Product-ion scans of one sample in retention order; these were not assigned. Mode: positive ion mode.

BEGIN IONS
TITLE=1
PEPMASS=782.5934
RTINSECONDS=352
695.5241 100
782.5948 68
696.5267 51
184.0538 17
697.5291 16
708.5577 15
709.5630 10
415.2758 8
762.6281 8
694.5126 7
END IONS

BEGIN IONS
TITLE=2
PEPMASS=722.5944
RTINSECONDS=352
722.5958 100
460.3580 39
621.4855 32
720.5792 24
599.5042 22
622.4875 19
498.3749 18
236.1334 15
719.4680 13
600.5062 11
END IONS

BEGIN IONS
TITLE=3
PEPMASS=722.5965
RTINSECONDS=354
722.5944 100
460.3578 40
621.4824 32
720.5789 31
599.5031 19
236.1333 19
498.3747 17
622.4878 15
600.5086 12
719.4622 12
END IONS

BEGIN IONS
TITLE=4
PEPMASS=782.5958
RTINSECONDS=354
695.5248 100
782.5950 69
696.5269 55
708.5555 15
697.5287 15
693.5051 10
415.2756 9
762.6256 9
709.5619 8
184.0524 8
END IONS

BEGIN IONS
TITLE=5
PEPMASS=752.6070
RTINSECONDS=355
752.6074 100
184.0540 95
490.3702 31
667.4910 16
669.5063 12
491.3744 10
236.1342 8
668.4962 7
480.3655 6
498.3758 6
END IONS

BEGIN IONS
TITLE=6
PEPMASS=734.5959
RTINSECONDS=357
734.5955 100
732.5779 34
472.3584 32
644.4952 23
498.3747 19
236.1337 17
599.5032 12
470.3427 11
731.5651 11
473.3620 8
END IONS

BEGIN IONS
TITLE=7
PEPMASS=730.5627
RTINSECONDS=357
643.4915 100
730.5610 64
644.4956 51
472.3582 42
498.3769 25
470.3428 20
236.1337 18
656.5237 17
547.4716 12
645.4945 11
END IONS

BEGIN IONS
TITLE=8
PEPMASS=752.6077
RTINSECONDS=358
752.6064 100
184.0538 55
490.3714 36
669.5089 14
498.3752 9
491.3741 9
480.3662 6
236.1333 5
670.5089 4
667.4910 4
END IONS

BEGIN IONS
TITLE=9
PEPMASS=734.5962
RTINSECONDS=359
734.5952 100
472.3590 31
644.4947 21
732.5782 19
498.3764 16
236.1334 13
731.5647 12
599.5021 10
473.3626 10
470.3423 9
END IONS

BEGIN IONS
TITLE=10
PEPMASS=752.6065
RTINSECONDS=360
752.6075 100
184.0539 47
490.3709 35
669.5078 11
491.3749 8
236.1340 7
480.3649 7
498.3753 7
670.5120 3
472.3587 3
END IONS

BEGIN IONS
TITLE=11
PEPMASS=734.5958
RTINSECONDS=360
734.5958 100
472.3596 35
644.4952 19
498.3766 18
732.5775 15
236.1340 14
731.5632 12
473.3611 10
599.5050 8
474.3721 6
END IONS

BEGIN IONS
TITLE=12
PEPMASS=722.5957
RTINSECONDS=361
722.5956 100
460.3587 41
720.5808 33
621.4859 20
236.1339 20
498.3755 18
599.5036 12
622.4881 11
461.3611 11
600.5051 10
END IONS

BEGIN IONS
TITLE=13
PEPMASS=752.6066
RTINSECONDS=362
752.6061 100
184.0540 46
490.3710 32
669.5074 16
491.3748 9
236.1342 8
498.3773 8
480.3635 6
670.5133 5
472.3606 3
END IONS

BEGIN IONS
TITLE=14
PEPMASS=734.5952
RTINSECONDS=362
734.5951 100
472.3586 32
644.4951 18
498.3749 15
236.1340 12
732.5747 11
731.5652 10
473.3616 9
599.5010 7
454.3481 6
END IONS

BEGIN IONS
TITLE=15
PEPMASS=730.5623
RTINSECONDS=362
643.4918 100
730.5602 58
472.3598 49
644.4952 44
498.3759 24
236.1334 16
656.5232 16
473.3628 10
645.4983 9
547.4720 9
END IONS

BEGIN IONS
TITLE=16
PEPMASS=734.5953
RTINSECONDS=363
734.5950 100
472.3591 36
644.4945 18
498.3749 17
236.1338 13
731.5640 11
473.3620 11
732.5747 9
499.3777 6
599.5017 6
END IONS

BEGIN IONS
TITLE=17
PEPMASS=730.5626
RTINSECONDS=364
643.4911 100
730.5616 62
472.3593 55
644.4948 47
498.3768 25
236.1335 20
656.5242 19
454.3478 9
645.4988 9
657.5273 9
END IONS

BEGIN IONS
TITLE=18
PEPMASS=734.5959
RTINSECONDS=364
734.5953 100
472.3590 38
644.4944 17
498.3755 16
236.1333 15
473.3625 11
731.5647 10
732.5752 8
454.3472 6
599.5020 6
END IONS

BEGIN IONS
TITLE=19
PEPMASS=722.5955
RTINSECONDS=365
722.5956 100
460.3585 43
720.5789 15
621.4850 15
236.1338 14
498.3754 13
461.3640 13
622.4888 10
599.5021 9
120.9405 7
END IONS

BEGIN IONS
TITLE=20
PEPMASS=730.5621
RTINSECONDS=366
643.4918 100
730.5616 59
472.3592 49
644.4960 45
498.3766 24
656.5239 18
236.1337 17
645.5019 12
473.3623 10
470.3443 9
END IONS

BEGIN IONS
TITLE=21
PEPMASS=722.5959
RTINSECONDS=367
722.5950 100
460.3588 39
498.3753 15
621.4838 14
236.1338 13
720.5787 12
599.5026 10
461.3612 10
622.4863 8
163.9874 7
END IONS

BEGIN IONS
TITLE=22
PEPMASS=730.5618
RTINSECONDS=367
643.4916 100
730.5629 55
472.3593 55
644.4949 50
498.3765 23
236.1335 19
656.5235 17
473.3625 10
645.5005 10
454.3470 9
END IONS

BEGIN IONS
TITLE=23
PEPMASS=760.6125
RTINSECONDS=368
760.6119 100
498.3757 51
499.3797 17
236.1334 13
480.3647 10
670.5111 9
757.5794 5
500.3842 4
671.5196 4
599.5028 4
END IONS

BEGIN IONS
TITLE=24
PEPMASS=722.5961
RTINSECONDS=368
722.5941 100
460.3579 40
621.4870 14
498.3758 13
236.1341 12
599.5035 11
461.3627 9
622.4875 7
720.5801 7
163.9873 7
END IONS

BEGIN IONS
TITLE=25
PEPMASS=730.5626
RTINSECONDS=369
643.4915 100
730.5615 57
644.4943 52
472.3597 51
498.3757 23
656.5229 18
236.1349 16
645.4996 10
473.3638 9
470.3432 7
END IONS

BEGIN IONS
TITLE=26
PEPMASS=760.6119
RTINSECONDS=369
760.6118 100
498.3757 50
499.3787 16
236.1337 14
480.3641 10
670.5109 7
757.5803 4
481.3670 3
671.5179 3
599.5011 3
END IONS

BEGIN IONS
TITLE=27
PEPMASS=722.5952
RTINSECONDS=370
722.5950 100
460.3588 35
498.3765 14
621.4852 12
236.1340 12
461.3623 11
599.5034 8
622.4874 8
720.5786 6
120.9407 6
END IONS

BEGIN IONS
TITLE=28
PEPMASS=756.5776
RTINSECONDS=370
498.3755 100
669.5075 55
184.0542 47
756.5765 36
670.5106 25
499.3782 20
236.1342 20
480.3654 20
599.5025 12
682.5397 9
END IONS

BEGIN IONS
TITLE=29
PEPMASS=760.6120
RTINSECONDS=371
760.6115 100
498.3759 44
499.3789 14
236.1336 11
480.3649 7
670.5113 6
757.5799 4
671.5162 3
599.5025 3
500.3831 3
END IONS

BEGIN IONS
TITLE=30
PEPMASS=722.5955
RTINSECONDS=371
722.5950 100
460.3584 38
498.3757 14
236.1337 11
621.4835 11
461.3616 10
599.5026 7
622.4880 6
600.5078 5
163.9874 5
END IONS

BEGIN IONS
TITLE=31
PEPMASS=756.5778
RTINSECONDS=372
498.3755 100
669.5086 57
756.5774 36
184.0539 34
670.5112 28
499.3795 21
236.1336 21
480.3650 17
599.5020 11
671.5164 9
END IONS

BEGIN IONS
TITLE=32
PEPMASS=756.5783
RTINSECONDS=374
498.3762 100
669.5080 67
756.5783 40
670.5125 32
184.0541 23
236.1339 23
499.3788 23
480.3651 20
671.5179 11
682.5403 10
END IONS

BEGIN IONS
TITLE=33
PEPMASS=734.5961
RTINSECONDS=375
734.5961 100
472.3595 34
498.3758 15
236.1341 12
644.4947 11
473.3626 11
731.5663 6
732.5757 5
499.3782 5
454.3488 5
END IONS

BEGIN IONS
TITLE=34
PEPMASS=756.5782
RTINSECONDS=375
498.3759 100
669.5086 55
756.5782 36
670.5112 26
236.1336 22
184.0539 20
480.3648 19
499.3783 19
599.5024 9
671.5187 9
END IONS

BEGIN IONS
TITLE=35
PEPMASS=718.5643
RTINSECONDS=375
460.3585 100
621.4853 52
599.5020 39
498.3740 35
236.1336 28
600.5068 23
622.4874 23
364.2773 20
442.3487 18
461.3631 16
END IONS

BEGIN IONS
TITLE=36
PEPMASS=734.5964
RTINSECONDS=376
734.5957 100
472.3593 38
498.3764 17
236.1342 15
473.3634 11
644.4961 8
454.3482 5
499.3799 5
474.3730 5
731.5646 5
END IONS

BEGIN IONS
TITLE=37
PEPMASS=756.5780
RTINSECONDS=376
498.3760 100
669.5081 53
756.5779 31
670.5122 26
499.3795 20
236.1337 20
480.3642 17
184.0534 17
671.5190 8
599.5034 7
END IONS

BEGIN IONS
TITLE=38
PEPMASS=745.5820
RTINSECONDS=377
657.5076 100
658.5099 37
745.5831 24
670.5408 16
184.0535 13
601.5102 12
742.4502 11
659.5142 9
671.5442 6
600.5077 5
END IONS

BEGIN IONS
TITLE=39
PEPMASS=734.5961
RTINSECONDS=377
734.5955 100
472.3595 37
498.3756 16
236.1339 15
473.3625 11
644.4948 6
454.3496 6
499.3789 5
474.3729 5
480.3646 5
END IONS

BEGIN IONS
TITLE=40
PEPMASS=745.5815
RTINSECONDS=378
657.5068 100
658.5103 38
745.5799 25
670.5413 17
184.0543 15
601.5095 12
742.4490 10
659.5154 10
561.4839 8
671.5405 6
END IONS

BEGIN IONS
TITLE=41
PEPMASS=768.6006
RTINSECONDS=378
474.3733 100
734.5950 89
750.5914 89
708.5820 71
735.5986 50
236.1324 46
751.5908 36
184.0547 35
475.3799 35
709.5864 29
END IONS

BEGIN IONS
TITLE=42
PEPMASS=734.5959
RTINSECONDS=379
734.5955 100
472.3589 36
498.3758 16
236.1338 16
473.3625 11
474.3730 6
499.3785 6
454.3484 5
480.3658 5
644.4954 4
END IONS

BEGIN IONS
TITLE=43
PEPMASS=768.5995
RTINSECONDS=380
184.0545 100
474.3766 79
734.5925 74
750.5911 65
735.6025 38
751.5944 37
708.5795 31
475.3773 29
709.5830 26
236.1340 26
END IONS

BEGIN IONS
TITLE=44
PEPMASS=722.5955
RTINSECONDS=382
722.5949 100
460.3586 41
498.3758 14
236.1338 14
461.3614 11
621.4846 7
442.3476 6
599.5027 5
499.3798 5
480.3648 5
END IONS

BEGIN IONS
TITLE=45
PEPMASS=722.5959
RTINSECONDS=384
722.5958 100
460.3591 37
498.3759 15
236.1338 13
461.3620 11
621.4846 6
442.3481 6
480.3648 5
499.3783 4
599.5045 4
END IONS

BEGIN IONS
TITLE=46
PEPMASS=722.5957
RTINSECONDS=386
722.5958 100
460.3592 35
236.1336 13
498.3758 12
461.3627 10
442.3480 5
621.4860 4
599.5023 4
480.3649 4
499.3802 4
END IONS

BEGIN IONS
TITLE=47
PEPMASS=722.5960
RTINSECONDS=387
722.5954 100
460.3589 36
498.3760 15
236.1339 12
461.3618 11
442.3480 6
621.4855 5
499.3791 5
480.3645 4
599.5043 4
END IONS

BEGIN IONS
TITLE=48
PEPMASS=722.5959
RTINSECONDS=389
722.5952 100
460.3589 37
498.3761 14
236.1338 13
461.3619 10
442.3474 5
480.3643 4
621.4847 4
499.3784 4
599.5032 3
END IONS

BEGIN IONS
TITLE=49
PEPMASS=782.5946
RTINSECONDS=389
695.5242 100
782.5944 71
696.5276 48
184.0536 20
708.5571 15
697.5307 14
599.5038 9
709.5595 7
415.2749 6
722.5939 4
END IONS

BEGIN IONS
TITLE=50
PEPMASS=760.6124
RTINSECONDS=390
760.6118 100
498.3762 50
499.3794 16
236.1340 12
480.3649 10
500.3823 3
481.3681 3
144.0790 2
237.1372 1
671.5219 1
END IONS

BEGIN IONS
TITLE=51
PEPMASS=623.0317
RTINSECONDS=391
623.0330 100
540.0036 74
477.9846 30
558.0156 26
393.9632 17
475.9876 16
455.9826 15
413.9697 10
541.0104 10
415.9668 9
END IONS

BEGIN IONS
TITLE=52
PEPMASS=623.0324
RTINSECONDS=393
623.0327 100
540.0042 82
477.9859 35
558.0156 27
393.9641 16
455.9803 16
475.9887 14
413.9701 12
415.9695 9
541.0081 9
END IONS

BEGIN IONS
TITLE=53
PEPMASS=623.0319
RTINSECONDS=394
623.0303 100
540.0043 83
477.9865 31
558.0152 24
455.9835 15
475.9921 14
413.9693 14
393.9614 13
415.9682 11
541.0084 8
END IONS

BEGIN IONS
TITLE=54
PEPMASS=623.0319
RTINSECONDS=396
623.0306 100
540.0040 78
477.9844 31
558.0129 25
475.9903 18
393.9633 16
455.9831 14
541.0084 12
413.9716 11
415.9651 11
END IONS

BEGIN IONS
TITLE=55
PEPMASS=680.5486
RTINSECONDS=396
194.0833 100
364.2763 90
418.3112 73
326.2611 66
158.0601 65
680.5466 64
456.3269 46
365.2791 39
561.4871 36
419.3144 32
END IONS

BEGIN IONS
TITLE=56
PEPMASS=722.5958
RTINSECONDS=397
722.5955 100
460.3588 41
498.3756 15
236.1339 15
461.3624 11
442.3481 6
499.3792 5
480.3644 5
144.0788 2
462.3656 2
END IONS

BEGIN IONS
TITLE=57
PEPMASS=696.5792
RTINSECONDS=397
696.5787 100
599.5023 96
460.3596 42
600.5043 39
694.5628 19
432.3271 19
472.3595 17
337.2646 13
263.2241 13
236.1333 12
END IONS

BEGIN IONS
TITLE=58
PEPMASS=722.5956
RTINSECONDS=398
722.5955 100
460.3587 43
236.1337 16
498.3762 16
461.3620 12
442.3481 7
499.3796 5
480.3650 5
144.0793 2
443.3513 2
END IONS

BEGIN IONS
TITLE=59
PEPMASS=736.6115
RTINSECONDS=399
736.6107 100
474.3752 38
734.5958 24
498.3749 14
236.1339 13
475.3782 12
456.3633 5
499.3785 4
599.5018 4
480.3632 4
END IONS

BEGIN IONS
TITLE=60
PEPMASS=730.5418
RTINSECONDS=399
184.0538 100
474.3739 11
185.0571 6
730.5402 6
236.1343 6
498.3733 4
472.3603 2
496.3605 2
END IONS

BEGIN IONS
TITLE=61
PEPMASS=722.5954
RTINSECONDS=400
722.5952 100
460.3587 41
236.1337 15
498.3760 15
461.3622 12
442.3474 6
499.3785 5
480.3642 5
144.0790 2
462.3649 2
END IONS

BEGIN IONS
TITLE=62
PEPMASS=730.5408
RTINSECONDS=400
184.0536 100
474.3763 11
730.5433 6
185.0566 6
236.1339 5
498.3749 3
472.3583 2
496.3612 2
124.9747 2
END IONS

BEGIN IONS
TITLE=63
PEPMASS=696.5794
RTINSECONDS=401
696.5789 100
599.5027 69
460.3588 33
600.5047 30
694.5640 17
432.3264 15
472.3582 15
236.1330 14
461.3609 11
337.2644 10
END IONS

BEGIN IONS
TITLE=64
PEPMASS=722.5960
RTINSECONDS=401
722.5957 100
460.3591 40
498.3760 15
236.1339 14
461.3626 12
442.3483 7
480.3645 5
499.3799 5
144.0789 2
462.3657 2
END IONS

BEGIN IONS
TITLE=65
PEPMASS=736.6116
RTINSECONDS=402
736.6108 100
474.3750 35
734.5957 14
498.3759 13
236.1338 12
475.3782 10
163.9870 6
456.3636 5
499.3782 5
480.3642 4
END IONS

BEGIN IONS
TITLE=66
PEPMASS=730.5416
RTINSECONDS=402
184.0535 100
474.3738 13
730.5427 7
185.0569 6
236.1336 5
498.3755 4
472.3566 3
496.3587 2
END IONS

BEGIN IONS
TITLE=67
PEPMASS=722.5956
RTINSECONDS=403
722.5956 100
460.3590 42
498.3755 16
236.1336 15
461.3627 11
442.3475 6
499.3788 5
480.3646 5
144.0787 2
462.3654 2
END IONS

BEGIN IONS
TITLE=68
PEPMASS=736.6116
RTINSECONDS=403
736.6109 100
474.3751 37
498.3764 14
163.9869 13
236.1337 12
475.3788 12
734.5949 12
597.4849 9
575.5018 7
695.4649 6
END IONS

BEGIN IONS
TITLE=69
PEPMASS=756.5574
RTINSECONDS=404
184.0537 100
498.3750 17
756.5574 7
185.0570 6
671.5236 6
236.1329 4
499.3797 4
480.3653 3
672.5252 2
599.5032 2
END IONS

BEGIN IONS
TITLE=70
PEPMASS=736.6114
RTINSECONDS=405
736.6112 100
474.3749 35
498.3759 14
163.9869 14
236.1340 12
597.4846 10
475.3781 10
734.5953 9
575.5020 8
695.4641 6
END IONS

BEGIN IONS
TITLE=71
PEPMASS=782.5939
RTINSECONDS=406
695.5238 100
722.5958 81
782.5936 68
184.0536 63
696.5253 45
723.5997 42
780.6385 19
596.4716 19
779.5415 19
146.9593 19
END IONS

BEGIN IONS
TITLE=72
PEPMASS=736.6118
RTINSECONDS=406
736.6111 100
474.3748 36
498.3760 14
163.9873 13
236.1335 11
597.4846 10
475.3784 10
734.5959 8
575.5022 7
695.4637 6
END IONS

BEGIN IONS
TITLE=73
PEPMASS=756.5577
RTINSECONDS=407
184.0538 100
498.3760 11
671.5237 8
756.5567 7
185.0572 7
672.5250 3
499.3796 3
480.3649 3
236.1332 2
END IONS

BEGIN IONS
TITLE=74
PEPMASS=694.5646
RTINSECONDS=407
599.5022 100
694.5643 80
432.3258 79
460.3589 67
600.5048 32
340.2752 32
194.0830 30
470.3439 30
364.2751 30
472.3575 25
END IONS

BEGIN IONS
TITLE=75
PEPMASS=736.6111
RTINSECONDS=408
736.6110 100
474.3749 35
498.3756 13
236.1339 11
475.3784 10
163.9870 9
597.4841 7
734.5945 6
575.5023 5
456.3626 5
END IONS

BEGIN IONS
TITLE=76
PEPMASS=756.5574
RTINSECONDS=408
184.0536 100
671.5236 10
498.3763 8
756.5569 7
185.0574 6
672.5260 4
END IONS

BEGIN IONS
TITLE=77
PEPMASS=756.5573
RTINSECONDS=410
184.0536 100
671.5230 16
498.3751 10
672.5270 8
185.0567 6
756.5547 6
236.1328 3
754.6205 3
599.5026 2
480.3656 2
END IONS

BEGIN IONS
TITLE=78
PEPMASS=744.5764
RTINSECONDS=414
601.5187 100
657.5076 70
602.5217 48
744.5783 43
658.5113 32
670.5399 12
603.5260 9
659.5161 7
265.2382 6
671.5427 5
END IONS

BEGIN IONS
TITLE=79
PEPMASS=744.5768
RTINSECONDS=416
601.5186 100
657.5080 73
602.5217 44
744.5781 44
658.5111 34
670.5387 12
603.5264 9
659.5148 7
265.2392 6
671.5436 5
END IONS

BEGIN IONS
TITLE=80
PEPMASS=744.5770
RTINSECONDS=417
601.5181 100
657.5076 79
744.5779 46
602.5223 45
658.5110 36
670.5408 13
603.5251 10
659.5159 9
671.5427 6
265.2383 6
END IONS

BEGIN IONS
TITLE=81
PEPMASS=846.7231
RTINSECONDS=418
846.7242 100
584.4865 21
498.3783 12
586.5027 8
585.4921 7
722.5938 7
236.1333 5
499.3787 5
844.5038 3
480.3624 3
END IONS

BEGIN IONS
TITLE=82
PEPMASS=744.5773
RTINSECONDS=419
601.5181 100
657.5078 84
744.5768 48
602.5219 43
658.5106 38
670.5399 13
659.5136 9
603.5265 9
671.5427 6
265.2384 6
END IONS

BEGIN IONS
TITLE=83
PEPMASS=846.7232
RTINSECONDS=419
846.7213 100
584.4860 20
498.3739 11
585.4934 7
236.1350 7
722.5942 7
586.5048 6
480.3688 4
844.5007 4
566.4762 3
END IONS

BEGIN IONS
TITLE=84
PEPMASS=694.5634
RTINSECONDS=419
599.5023 100
194.0847 88
432.3274 87
364.2750 77
340.2774 70
694.5618 60
158.0590 45
456.3253 40
597.4912 34
600.5102 31
END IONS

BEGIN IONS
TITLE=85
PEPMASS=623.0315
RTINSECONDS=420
623.0312 100
540.0035 83
477.9840 36
558.0137 24
393.9625 20
475.9890 16
415.9668 15
455.9804 14
413.9686 11
351.9517 11
END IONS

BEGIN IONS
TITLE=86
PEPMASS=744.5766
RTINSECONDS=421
601.5183 100
657.5074 90
744.5771 54
602.5222 45
658.5110 40
670.5399 15
659.5116 9
603.5244 9
265.2394 6
671.5433 6
END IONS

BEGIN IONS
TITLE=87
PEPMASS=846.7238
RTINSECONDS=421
846.7238 100
584.4886 20
498.3742 12
585.4938 7
722.5945 6
236.1348 6
480.3644 4
184.0542 4
586.5010 4
844.5034 3
END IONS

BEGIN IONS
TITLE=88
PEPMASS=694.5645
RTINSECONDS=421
432.3251 100
599.5032 100
194.0837 83
364.2752 83
694.5623 67
340.2752 57
158.0591 48
456.3290 47
600.5062 29
263.2216 26
END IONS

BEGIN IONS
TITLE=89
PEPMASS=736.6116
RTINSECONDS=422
736.6110 100
474.3750 39
498.3759 15
236.1338 14
475.3781 11
456.3635 6
499.3793 5
480.3643 5
476.3816 2
144.0788 2
END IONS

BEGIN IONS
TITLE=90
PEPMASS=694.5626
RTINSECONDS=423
599.5046 100
432.3261 99
364.2742 91
194.0838 81
158.0598 69
340.2754 67
694.5626 56
456.3251 52
337.2630 33
600.5064 23
END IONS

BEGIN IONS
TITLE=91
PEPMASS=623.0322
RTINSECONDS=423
623.0322 100
540.0031 78
558.0147 31
477.9853 25
475.9885 16
455.9825 14
541.0082 12
413.9690 11
415.9645 10
393.9629 10
END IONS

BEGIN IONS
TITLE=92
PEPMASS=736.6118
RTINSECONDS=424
736.6116 100
474.3752 39
498.3758 15
236.1336 14
475.3788 11
456.3637 6
480.3646 5
499.3795 5
144.0789 2
476.3819 2
END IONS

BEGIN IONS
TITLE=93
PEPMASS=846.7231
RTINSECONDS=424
846.7236 100
584.4873 19
498.3762 11
585.4897 7
586.5037 6
236.1348 4
844.5110 4
722.5888 3
480.3650 3
499.3772 3
END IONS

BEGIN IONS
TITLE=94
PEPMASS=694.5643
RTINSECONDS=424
599.5045 100
432.3264 87
364.2758 83
194.0837 72
694.5613 71
158.0600 46
456.3289 46
340.2761 42
600.5060 32
337.2649 29
END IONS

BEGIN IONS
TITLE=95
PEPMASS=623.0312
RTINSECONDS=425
623.0305 100
540.0038 86
477.9855 38
558.0154 30
393.9640 22
475.9888 17
455.9839 16
415.9651 12
289.9295 9
541.0084 9
END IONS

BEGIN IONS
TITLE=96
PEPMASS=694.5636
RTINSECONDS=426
599.5029 100
432.3247 98
364.2750 96
194.0839 79
340.2765 73
158.0594 58
694.5663 56
456.3289 47
433.3293 35
575.5045 30
END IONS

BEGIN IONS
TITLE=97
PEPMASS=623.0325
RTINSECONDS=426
623.0338 100
540.0034 79
558.0160 27
477.9859 22
393.9649 19
475.9889 16
455.9813 13
413.9682 11
415.9673 10
351.9543 10
END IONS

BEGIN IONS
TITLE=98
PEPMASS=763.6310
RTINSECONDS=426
575.5024 100
576.5067 49
760.6089 26
763.6296 16
498.3754 12
761.6143 12
577.5104 12
673.5297 10
500.3904 10
263.2230 6
END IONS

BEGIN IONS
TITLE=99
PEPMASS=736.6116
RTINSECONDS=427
736.6114 100
474.3751 39
498.3760 15
236.1336 14
475.3782 11
456.3637 6
499.3787 5
480.3641 4
476.3811 2
457.3673 2
END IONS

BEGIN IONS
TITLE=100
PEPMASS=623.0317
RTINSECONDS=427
623.0313 100
540.0048 85
558.0151 29
477.9835 28
393.9630 21
475.9897 17
455.9852 14
413.9720 12
415.9683 11
541.0063 10
END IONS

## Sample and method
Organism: Trametes hirsuta
Instrument: impact HD
Material: mushroom fruiting body tissue
Extract: methanol
Setting: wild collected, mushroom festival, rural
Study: Mount Pisgah Mushrooms 2019 Samples
Tags: Mushrooms, Mount Pisgah
